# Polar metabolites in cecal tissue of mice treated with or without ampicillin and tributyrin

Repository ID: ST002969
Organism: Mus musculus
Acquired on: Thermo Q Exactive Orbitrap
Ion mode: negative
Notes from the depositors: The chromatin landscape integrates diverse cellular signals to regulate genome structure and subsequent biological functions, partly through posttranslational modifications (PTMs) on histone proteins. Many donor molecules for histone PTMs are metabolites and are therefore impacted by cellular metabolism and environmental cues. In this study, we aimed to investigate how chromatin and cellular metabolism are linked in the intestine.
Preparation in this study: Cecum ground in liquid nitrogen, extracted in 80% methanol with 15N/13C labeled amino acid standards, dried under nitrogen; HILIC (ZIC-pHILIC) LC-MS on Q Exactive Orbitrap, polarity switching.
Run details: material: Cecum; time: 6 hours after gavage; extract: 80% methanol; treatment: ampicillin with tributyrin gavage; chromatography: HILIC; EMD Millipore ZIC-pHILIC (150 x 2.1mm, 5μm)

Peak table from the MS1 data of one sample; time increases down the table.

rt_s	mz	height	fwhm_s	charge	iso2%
996	207.015	3.1e5	68	1	-
996	194.997	2.5e5	15	-	-
996	237.989	1.0e5	13	-	-
996	163.025	8.3e4	161	-	-
996	221.060	8.0e4	19	-	-
996	185.007	6.0e4	34	-	-
996	217.035	5.7e4	17	-	-
996	249.007	5.7e4	25	-	-
996	483.126	2.6e5	17	1	6
996	591.179	6.5e4	17	1	7
996	455.085	5.3e4	17	1	-
998	326.989	1.2e5	11	-	-
998	322.045	8.5e4	17	-	-
998	216.928	6.7e4	13	-	-
998	439.056	1.0e5	13	1	-
1000	298.024	2.3e5	15	-	-
1000	60.009	1.2e5	172	-	-
1000	88.988	1.1e5	75	-	-
1000	254.913	9.3e4	13	-	-
1000	196.895	9.1e4	19	-	-
1000	314.905	8.3e4	13	-	-
1000	174.947	7.5e4	19	-	-
1000	170.997	5.9e4	17	-	-
1000	256.986	5.9e4	24	-	-
1000	480.982	7.0e4	11	1	-
1000	549.114	6.0e4	15	-	-
1000	721.099	5.9e4	13	1	-
1000	489.042	5.8e4	11	-	-
1002	292.923	4.8e5	13	-	-
1002	98.974	2.7e5	18	-	-
1002	96.961	1.9e5	9	-	-
1002	166.018	8.3e4	15	-	-
1002	195.992	6.5e4	17	-	-
1002	96.938	6.4e4	11	-	-
1002	334.880	6.4e4	11	-	-
1002	240.018	5.6e4	13	-	-
1002	699.117	2.8e5	13	1	6
1002	512.823	1.7e5	9	1	-
1002	797.094	5.2e4	11	1	-
1003	314.019	4.8e5	22	1	-
1003	112.040	4.0e5	11	-	-
1003	356.999	1.9e5	13	-	-
1003	124.007	1.8e5	17	-	-
1003	210.008	1.6e5	13	-	-
1003	196.951	1.0e5	9	-	-
1003	167.002	6.2e4	17	-	-
1003	260.034	6.1e4	11	-	-
1003	323.081	5.7e4	15	-	-
1003	111.971	5.4e4	13	-	-
1003	275.003	5.3e4	13	-	-
1004	536.210	6.1e4	17	1	-
1004	537.063	5.6e4	15	-	-
1005	341.109	1.8e5	16	-	-
1005	433.045	9.3e4	18	-	-
1005	97.001	6.9e4	17	-	-
1005	142.975	6.8e4	20	-	-
1005	136.033	6.3e4	69	-	-
1006	439.086	4.2e5	17	1	5
1006	597.056	3.0e5	14	1	7
1006	489.146	8.4e4	18	-	-
1006	519.052	7.3e4	11	-	-
1006	639.007	7.2e4	16	1	22
1007	387.115	2.5e5	16	1	-
1007	274.011	1.0e5	17	1	-
1007	261.038	8.6e4	15	-	-
1007	97.974	5.8e4	20	-	-
1007	443.141	1.7e5	20	1	5
1007	525.035	1.6e5	16	1	8
1007	485.151	6.2e4	20	-	-
1009	107.036	2.2e5	15	-	-
1009	92.026	5.9e4	5	-	-
1009	480.156	5.4e4	16	-	-
1011	126.031	2.2e5	492	-	-
1011	59.014	9.3e4	9	-	-
1011	497.115	1.2e5	18	1	-
1011	519.157	1.1e5	39	-	-
1013	168.991	4.6e5	16	-	-
1013	262.057	8.6e4	20	-	-
1013	202.997	5.9e4	27	-	-
1013	806.234	1.1e5	22	-	-
1013	690.215	6.0e4	22	-	-
1014	182.997	8.9e4	14	-	-
1014	203.104	7.5e4	14	-	-
1015	691.212	2.3e5	23	1	-
1015	560.140	2.0e5	18	1	-
1015	701.192	1.2e5	18	-	-
1015	673.201	1.0e5	18	-	-
1015	669.206	8.4e4	14	2	-
1015	835.214	5.9e4	16	-	-
1016	72.017	6.7e4	25	-	-
1016	779.208	8.8e4	20	1	-
1018	72.994	2.3e5	11	-	-
1018	799.237	3.1e5	13	1	11
1020	133.064	2.5e5	16	-	-
1020	62.997	1.7e5	218	-	-
1020	133.114	6.1e4	13	-	-
1020	629.135	1.8e5	18	1	8
1021	274.025	2.1e5	13	-	-
1021	289.033	1.3e5	16	-	-
1021	379.069	6.6e4	14	-	-
